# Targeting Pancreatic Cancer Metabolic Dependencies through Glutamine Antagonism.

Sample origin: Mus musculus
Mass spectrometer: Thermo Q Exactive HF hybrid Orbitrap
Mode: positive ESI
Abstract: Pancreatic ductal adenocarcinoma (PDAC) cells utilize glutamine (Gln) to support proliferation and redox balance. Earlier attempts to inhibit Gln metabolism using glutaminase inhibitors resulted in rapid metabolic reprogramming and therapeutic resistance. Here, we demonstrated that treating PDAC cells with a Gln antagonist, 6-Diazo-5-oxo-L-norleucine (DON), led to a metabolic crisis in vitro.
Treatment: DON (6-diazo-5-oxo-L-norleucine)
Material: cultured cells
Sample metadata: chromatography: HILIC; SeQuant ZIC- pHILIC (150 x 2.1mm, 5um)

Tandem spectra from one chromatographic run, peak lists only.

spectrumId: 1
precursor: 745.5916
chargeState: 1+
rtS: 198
masses: [60.082, 71.074, 86.097, 98.985, 125.000, 184.073, 185.077, 745.592]
heights: [4, 7, 24, 13, 22, 100, 15, 51]

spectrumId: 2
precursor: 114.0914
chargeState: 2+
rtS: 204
masses: [68.050, 69.071, 78.063, 78.070, 78.074, 78.080, 78.082, 78.086, 78.092, 78.096, 78.101, 78.109, 79.055, 96.081, 97.066, 108.032, 109.591, 114.092, 121.966, 121.980, 121.989, 122.003, 122.013, 122.030, 122.041, 122.057, 126.007, 126.019]
heights: [3, 12, 4, 4, 5, 4, 7, 7, 7, 4, 12, 3, 14, 10, 4, 3, 2, 100, 4, 3, 10, 5, 17, 6, 9, 3, 5, 3]

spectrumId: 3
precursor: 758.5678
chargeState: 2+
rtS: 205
masses: [71.074, 86.097, 98.985, 125.000, 184.073, 758.569]
heights: [7, 24, 11, 20, 100, 40]

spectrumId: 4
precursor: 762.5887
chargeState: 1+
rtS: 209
masses: [60.082, 71.074, 86.097, 87.100, 98.985, 125.000, 184.073, 185.077, 186.078, 762.592]
heights: [4, 7, 25, 5, 13, 24, 100, 21, 9, 54]

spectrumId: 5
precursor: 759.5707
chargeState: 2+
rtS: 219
masses: [71.074, 86.097, 98.985, 125.000, 184.073, 185.077, 759.572]
heights: [7, 22, 11, 21, 100, 14, 44]

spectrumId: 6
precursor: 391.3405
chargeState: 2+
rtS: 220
masses: [57.034, 57.071, 71.086, 75.045, 78.076, 78.087, 78.096, 78.102, 78.110, 85.102, 87.045, 89.061, 93.055, 115.076, 121.985, 121.996, 122.018, 122.035, 122.051, 131.070, 133.086, 149.023, 149.081, 167.034, 167.092, 211.183, 299.293, 391.342]
heights: [59, 52, 51, 100, 16, 17, 18, 26, 11, 32, 15, 11, 20, 17, 13, 24, 33, 22, 11, 45, 35, 73, 65, 15, 38, 26, 17, 41]

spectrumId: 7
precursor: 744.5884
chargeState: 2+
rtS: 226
masses: [71.074, 86.097, 98.985, 125.000, 184.073, 744.589]
heights: [7, 22, 10, 18, 100, 40]

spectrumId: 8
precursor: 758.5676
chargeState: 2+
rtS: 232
masses: [71.074, 86.097, 98.985, 125.000, 184.073, 758.570]
heights: [7, 23, 11, 21, 100, 37]

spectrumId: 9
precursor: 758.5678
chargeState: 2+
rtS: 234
masses: [60.082, 71.074, 86.097, 98.985, 125.000, 184.073, 758.570]
heights: [4, 7, 23, 11, 19, 100, 38]

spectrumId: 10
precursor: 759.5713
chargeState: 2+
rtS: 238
masses: [71.074, 86.097, 98.985, 125.000, 184.073, 185.077, 759.573]
heights: [7, 24, 12, 23, 100, 13, 47]

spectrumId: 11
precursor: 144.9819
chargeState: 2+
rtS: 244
masses: [62.930, 78.066, 78.075, 78.081, 78.090, 78.095, 78.096, 78.102, 78.114, 93.815, 108.089, 121.967, 121.996, 122.014, 122.023, 122.038, 122.060, 126.076, 144.982]
heights: [44, 6, 10, 7, 18, 6, 6, 13, 5, 4, 5, 100, 12, 27, 7, 18, 5, 6, 8]

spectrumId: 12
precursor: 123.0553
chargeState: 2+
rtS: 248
masses: [53.039, 78.035, 78.079, 78.089, 78.101, 80.050, 96.045, 106.029, 123.055]
heights: [2, 2, 2, 3, 2, 38, 12, 2, 100]

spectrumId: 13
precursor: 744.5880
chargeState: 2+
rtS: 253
masses: [71.074, 86.097, 98.985, 125.000, 184.073, 744.589]
heights: [6, 23, 9, 19, 100, 41]

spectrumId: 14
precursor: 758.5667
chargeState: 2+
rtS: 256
masses: [71.074, 86.097, 98.985, 125.000, 184.073, 758.570]
heights: [7, 23, 10, 19, 100, 38]

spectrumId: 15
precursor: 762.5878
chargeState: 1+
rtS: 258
masses: [60.082, 71.074, 86.097, 87.100, 98.985, 125.000, 184.073, 185.077, 186.078, 762.592]
heights: [4, 6, 23, 4, 13, 23, 100, 20, 8, 54]

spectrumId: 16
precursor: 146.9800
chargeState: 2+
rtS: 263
masses: [52.452, 52.569, 64.928, 78.043, 78.055, 78.066, 78.076, 78.081, 78.087, 78.092, 78.100, 78.113, 87.326, 90.523, 102.200, 107.732, 107.760, 107.768, 109.062, 121.974, 121.993, 122.015, 122.030, 122.041, 122.056, 123.964, 125.698, 146.981]
heights: [8, 8, 46, 10, 10, 17, 31, 18, 23, 25, 46, 22, 9, 9, 8, 9, 13, 14, 9, 9, 48, 72, 16, 34, 12, 100, 16, 11]

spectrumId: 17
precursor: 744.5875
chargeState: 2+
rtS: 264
masses: [71.074, 86.097, 98.985, 125.000, 184.073, 744.589]
heights: [6, 24, 11, 21, 100, 44]

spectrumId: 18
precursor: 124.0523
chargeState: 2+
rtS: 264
masses: [54.043, 79.038, 80.050, 81.053, 96.045, 97.048, 107.033]
heights: [4, 5, 27, 100, 8, 34, 6]

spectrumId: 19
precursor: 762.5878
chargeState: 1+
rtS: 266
masses: [60.082, 71.074, 86.097, 87.100, 98.985, 125.000, 184.073, 185.077, 186.078, 762.592]
heights: [4, 8, 24, 4, 12, 20, 100, 20, 8, 54]

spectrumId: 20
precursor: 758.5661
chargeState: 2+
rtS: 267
masses: [71.074, 86.097, 98.985, 125.000, 184.073, 758.570]
heights: [7, 22, 10, 19, 100, 34]

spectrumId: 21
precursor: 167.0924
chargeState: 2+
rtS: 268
masses: [54.035, 54.234, 69.239, 78.065, 78.076, 78.088, 78.098, 78.103, 78.112, 81.045, 87.325, 93.816, 99.315, 104.927, 107.545, 121.984, 121.995, 122.007, 122.018, 122.034, 122.054, 122.072, 125.436, 125.449, 125.459, 139.098, 164.211, 167.093]
heights: [5, 3, 3, 8, 15, 12, 15, 6, 6, 63, 3, 3, 3, 3, 3, 5, 11, 12, 11, 15, 4, 33, 3, 3, 4, 53, 3, 100]

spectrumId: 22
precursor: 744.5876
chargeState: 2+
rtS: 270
masses: [71.074, 86.097, 98.985, 125.000, 184.073, 744.589]
heights: [7, 23, 10, 19, 100, 44]

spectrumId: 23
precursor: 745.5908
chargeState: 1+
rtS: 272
masses: [71.074, 86.097, 98.985, 121.990, 122.016, 125.000, 184.073, 185.077, 745.593]
heights: [6, 23, 12, 4, 5, 21, 100, 15, 52]

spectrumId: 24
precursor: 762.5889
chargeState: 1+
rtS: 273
masses: [60.082, 71.074, 86.097, 87.100, 98.985, 122.011, 125.000, 184.073, 185.077, 186.078, 762.592]
heights: [4, 8, 25, 5, 12, 4, 21, 100, 20, 8, 56]

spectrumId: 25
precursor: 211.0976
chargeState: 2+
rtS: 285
masses: [61.974, 78.065, 78.073, 78.079, 78.087, 78.094, 78.099, 78.110, 92.331, 108.207, 108.216, 121.963, 121.971, 121.988, 122.005, 122.017, 122.029, 122.040, 122.052, 122.060, 140.049, 143.060, 167.061, 178.879, 183.079, 184.087, 194.071, 211.098]
heights: [1, 2, 3, 2, 5, 2, 5, 2, 1, 2, 2, 1, 1, 5, 4, 4, 2, 3, 1, 1, 1, 1, 2, 1, 2, 5, 8, 100]

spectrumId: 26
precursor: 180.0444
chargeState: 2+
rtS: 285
masses: [61.003, 78.066, 78.076, 78.081, 78.086, 78.091, 78.096, 78.099, 78.104, 86.045, 89.010, 93.297, 107.628, 107.635, 108.011, 115.026, 121.967, 121.979, 121.996, 122.016, 122.026, 122.032, 122.041, 122.049, 125.536, 133.036, 152.050, 180.044]
heights: [46, 24, 41, 18, 31, 34, 19, 34, 27, 58, 29, 13, 15, 14, 16, 30, 19, 22, 35, 53, 50, 23, 20, 15, 17, 75, 31, 100]

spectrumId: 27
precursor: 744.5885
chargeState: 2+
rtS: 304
masses: [71.074, 86.097, 98.985, 125.000, 184.073, 744.589]
heights: [7, 23, 10, 19, 100, 46]

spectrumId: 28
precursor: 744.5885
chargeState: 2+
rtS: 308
masses: [71.074, 86.097, 98.985, 125.000, 184.073, 744.589]
heights: [6, 22, 10, 18, 100, 43]

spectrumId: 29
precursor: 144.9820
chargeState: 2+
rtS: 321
masses: [62.930, 78.065, 78.070, 78.075, 78.080, 78.090, 78.094, 78.098, 78.103, 78.106, 78.111, 107.990, 107.999, 108.007, 121.967, 121.996, 122.017, 122.031, 122.042, 122.047, 122.056, 125.957, 125.966, 125.977, 144.982]
heights: [54, 7, 4, 10, 12, 16, 5, 12, 5, 7, 6, 4, 5, 5, 100, 14, 26, 12, 6, 5, 8, 5, 8, 7, 6]

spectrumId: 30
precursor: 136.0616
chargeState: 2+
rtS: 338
masses: [50.264, 78.048, 78.056, 78.068, 78.072, 78.079, 78.084, 78.090, 78.096, 78.100, 78.105, 78.114, 78.129, 81.873, 93.554, 94.041, 100.356, 107.931, 119.035, 121.990, 122.012, 122.023, 122.041, 125.876, 125.886, 136.062]
heights: [1, 2, 2, 3, 2, 7, 3, 7, 5, 5, 5, 4, 2, 2, 2, 3, 2, 3, 18, 8, 10, 10, 7, 2, 4, 100]

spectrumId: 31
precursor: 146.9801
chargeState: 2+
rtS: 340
masses: [64.928, 78.057, 78.064, 78.068, 78.074, 78.079, 78.084, 78.090, 78.093, 78.098, 78.106, 78.111, 107.838, 107.847, 107.854, 121.967, 121.986, 121.996, 122.007, 122.018, 122.025, 122.035, 122.050, 122.059, 123.965, 125.777, 125.789, 125.799]
heights: [50, 8, 15, 8, 21, 20, 11, 23, 24, 36, 16, 18, 12, 14, 12, 9, 29, 18, 29, 20, 24, 39, 10, 16, 100, 8, 9, 9]

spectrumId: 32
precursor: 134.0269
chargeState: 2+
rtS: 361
masses: [54.233, 58.996, 68.800, 78.056, 78.067, 78.076, 78.082, 78.086, 78.091, 78.097, 78.104, 78.108, 88.022, 93.812, 94.664, 105.001, 108.675, 108.685, 108.798, 121.968, 121.982, 121.997, 122.016, 122.026, 122.041, 122.049, 126.773, 134.028]
heights: [5, 18, 5, 5, 9, 8, 15, 7, 21, 22, 10, 10, 100, 5, 4, 5, 8, 9, 5, 5, 8, 20, 36, 21, 16, 9, 6, 7]

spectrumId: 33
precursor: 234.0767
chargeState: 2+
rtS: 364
masses: [54.236, 78.052, 78.068, 78.076, 78.081, 78.090, 78.095, 78.102, 78.107, 78.113, 82.915, 85.085, 93.809, 106.035, 106.656, 108.470, 112.074, 121.970, 121.987, 121.997, 122.015, 122.023, 122.037, 122.045, 122.059, 144.993, 179.336, 234.077]
heights: [7, 6, 11, 17, 12, 29, 14, 29, 5, 16, 5, 6, 7, 6, 5, 7, 18, 15, 12, 22, 44, 12, 35, 9, 10, 100, 6, 87]

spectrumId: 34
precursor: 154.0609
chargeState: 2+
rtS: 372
masses: [53.039, 54.035, 57.583, 59.211, 78.066, 78.075, 78.079, 78.090, 78.095, 78.102, 78.114, 80.050, 82.875, 93.812, 108.130, 108.138, 110.944, 121.972, 121.990, 122.000, 122.009, 122.020, 122.033, 122.044, 122.058, 126.066, 126.127, 154.061]
heights: [4, 3, 2, 2, 2, 4, 11, 9, 4, 13, 7, 4, 2, 3, 4, 6, 2, 2, 9, 4, 5, 15, 5, 8, 3, 7, 4, 100]

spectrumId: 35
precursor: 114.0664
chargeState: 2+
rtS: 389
masses: [50.901, 54.224, 66.973, 69.071, 73.415, 78.069, 78.079, 78.088, 78.094, 78.100, 78.106, 78.108, 78.113, 79.055, 86.072, 93.535, 96.081, 101.278, 107.904, 114.067, 121.977, 121.995, 122.015, 122.030, 122.040, 122.054, 125.862]
heights: [4, 6, 5, 8, 4, 9, 22, 10, 17, 12, 10, 7, 9, 10, 10, 6, 6, 4, 9, 100, 6, 26, 29, 7, 26, 6, 11]

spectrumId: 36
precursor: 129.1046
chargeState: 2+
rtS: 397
masses: [57.053, 78.069, 78.082, 78.089, 78.095, 78.106, 78.116, 98.079, 100.094, 101.070, 108.433, 111.081, 121.993, 122.019, 122.042, 122.062, 126.467, 127.089, 129.105]
heights: [3, 3, 7, 5, 5, 5, 3, 8, 9, 12, 3, 57, 6, 13, 8, 3, 2, 4, 100]

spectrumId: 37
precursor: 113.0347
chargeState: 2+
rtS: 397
masses: [68.014, 70.030, 78.072, 78.080, 78.093, 78.099, 78.103, 78.109, 78.118, 95.025, 95.061, 96.009, 107.729, 113.035, 121.999, 122.022, 122.042, 125.655]
heights: [3, 60, 2, 5, 8, 4, 6, 5, 3, 5, 5, 40, 3, 100, 8, 11, 7, 4]

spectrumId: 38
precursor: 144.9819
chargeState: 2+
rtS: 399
masses: [62.930, 78.071, 78.079, 78.084, 78.091, 78.102, 78.112, 78.117, 78.138, 93.589, 93.812, 107.972, 121.967, 121.991, 122.002, 122.016, 122.026, 122.036, 122.046, 122.055, 122.065, 125.910, 125.938, 144.983]
heights: [61, 6, 12, 9, 22, 17, 4, 7, 4, 6, 4, 5, 100, 8, 13, 26, 7, 11, 7, 5, 7, 4, 8, 6]

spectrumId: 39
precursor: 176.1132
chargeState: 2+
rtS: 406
masses: [111.082, 129.105]
heights: [20, 100]

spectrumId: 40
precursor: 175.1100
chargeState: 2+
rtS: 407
masses: [72.082, 78.076, 78.082, 78.087, 78.093, 78.101, 78.114, 110.078, 111.082, 121.995, 122.017, 122.032, 122.042, 128.101, 129.106]
heights: [5, 6, 7, 5, 10, 8, 4, 21, 4, 13, 18, 5, 12, 100, 9]

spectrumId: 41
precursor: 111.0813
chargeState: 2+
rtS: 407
masses: [57.053, 61.693, 78.053, 78.064, 78.068, 78.074, 78.078, 78.084, 78.089, 78.094, 78.101, 78.114, 83.060, 93.812, 101.070, 107.791, 107.802, 111.081, 113.316, 121.963, 121.983, 121.991, 122.002, 122.012, 122.022, 122.036, 122.062, 125.727]
heights: [8, 3, 3, 5, 6, 5, 9, 7, 6, 12, 12, 7, 5, 4, 46, 4, 4, 100, 3, 4, 3, 8, 8, 4, 18, 10, 4, 5]

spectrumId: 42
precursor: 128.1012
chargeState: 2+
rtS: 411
masses: [54.224, 68.072, 78.070, 78.076, 78.082, 78.093, 78.101, 78.115, 84.819, 94.107, 97.075, 98.078, 99.090, 100.066, 101.070, 108.545, 110.078, 115.101, 121.976, 121.999, 122.021, 122.037, 122.054, 122.063, 128.101]
heights: [3, 2, 5, 4, 12, 10, 13, 5, 2, 2, 6, 2, 6, 9, 4, 3, 60, 3, 5, 13, 15, 13, 3, 5, 100]

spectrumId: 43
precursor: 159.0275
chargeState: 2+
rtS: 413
masses: [53.546, 78.020, 78.047, 78.065, 78.070, 78.076, 78.082, 78.093, 78.097, 78.102, 78.111, 78.116, 78.135, 93.196, 104.929, 121.974, 121.986, 121.995, 122.019, 122.027, 122.036, 122.052, 122.064, 125.392, 125.406, 125.416, 159.028, 177.736]
heights: [12, 14, 18, 12, 28, 38, 50, 27, 46, 77, 24, 20, 18, 19, 14, 36, 25, 74, 100, 22, 65, 22, 21, 11, 18, 21, 97, 16]

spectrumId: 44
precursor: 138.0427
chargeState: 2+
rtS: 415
masses: [55.030, 56.033, 67.030, 68.033, 78.070, 78.082, 78.089, 78.095, 78.104, 78.110, 82.041, 83.038, 83.044, 93.028, 93.814, 94.041, 95.037, 95.044, 108.727, 110.035, 111.032, 111.039, 120.040, 121.973, 121.996, 122.021, 122.039, 122.051]
heights: [20, 8, 8, 9, 10, 16, 12, 22, 27, 14, 15, 7, 23, 6, 6, 15, 11, 49, 10, 32, 16, 100, 98, 10, 26, 36, 22, 15]

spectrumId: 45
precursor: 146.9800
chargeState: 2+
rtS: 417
masses: [54.224, 64.928, 72.272, 78.058, 78.065, 78.070, 78.076, 78.081, 78.093, 78.097, 78.102, 78.110, 78.115, 97.467, 107.946, 107.961, 121.965, 121.975, 121.987, 121.998, 122.020, 122.028, 122.038, 122.055, 122.065, 123.965, 125.925, 146.980]
heights: [11, 48, 9, 13, 10, 22, 17, 41, 28, 13, 36, 23, 12, 8, 10, 19, 7, 16, 16, 40, 48, 12, 34, 17, 13, 100, 12, 9]

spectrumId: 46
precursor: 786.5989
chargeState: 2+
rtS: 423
masses: [60.082, 71.074, 86.097, 98.985, 125.000, 184.073, 786.600]
heights: [4, 8, 26, 11, 20, 100, 44]

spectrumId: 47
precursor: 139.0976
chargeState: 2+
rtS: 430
masses: [54.035, 78.071, 78.078, 78.083, 78.090, 78.100, 78.106, 78.110, 78.115, 81.045, 92.111, 94.088, 108.512, 108.529, 108.540, 121.979, 121.993, 122.004, 122.020, 122.037, 122.047, 122.056, 122.072, 126.567, 126.577, 126.588, 126.602, 139.098]
heights: [8, 11, 6, 19, 8, 14, 16, 5, 8, 100, 49, 4, 4, 5, 5, 8, 16, 9, 29, 16, 8, 6, 40, 5, 5, 5, 4, 39]

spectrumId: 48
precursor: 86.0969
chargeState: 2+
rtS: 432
masses: [54.241, 62.220, 71.074, 78.054, 78.061, 78.066, 78.072, 78.085, 78.091, 78.096, 78.106, 78.111, 78.119, 86.097]
heights: [10, 10, 18, 14, 14, 16, 14, 36, 18, 39, 58, 31, 20, 100]

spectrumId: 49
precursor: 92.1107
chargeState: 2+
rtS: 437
masses: [54.225, 56.013, 76.163, 78.060, 78.072, 78.082, 78.088, 78.093, 78.098, 78.106, 78.111, 78.119, 92.111, 93.906, 93.930, 108.356]
heights: [18, 44, 11, 16, 28, 73, 16, 58, 35, 58, 15, 13, 100, 17, 16, 13]

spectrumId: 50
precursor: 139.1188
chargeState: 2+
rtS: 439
masses: [54.035, 78.081, 78.096, 78.106, 81.045, 92.111, 121.994, 122.020, 122.042, 122.071]
heights: [4, 8, 6, 7, 54, 100, 5, 12, 8, 24]

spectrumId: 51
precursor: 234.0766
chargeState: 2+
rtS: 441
masses: [78.068, 78.077, 78.082, 78.091, 78.096, 78.103, 78.108, 78.114, 112.073, 121.990, 122.001, 122.018, 122.026, 122.041, 122.050, 122.062, 144.993, 213.668, 234.077]
heights: [5, 5, 7, 10, 5, 11, 8, 6, 21, 7, 7, 17, 5, 12, 6, 4, 100, 5, 93]
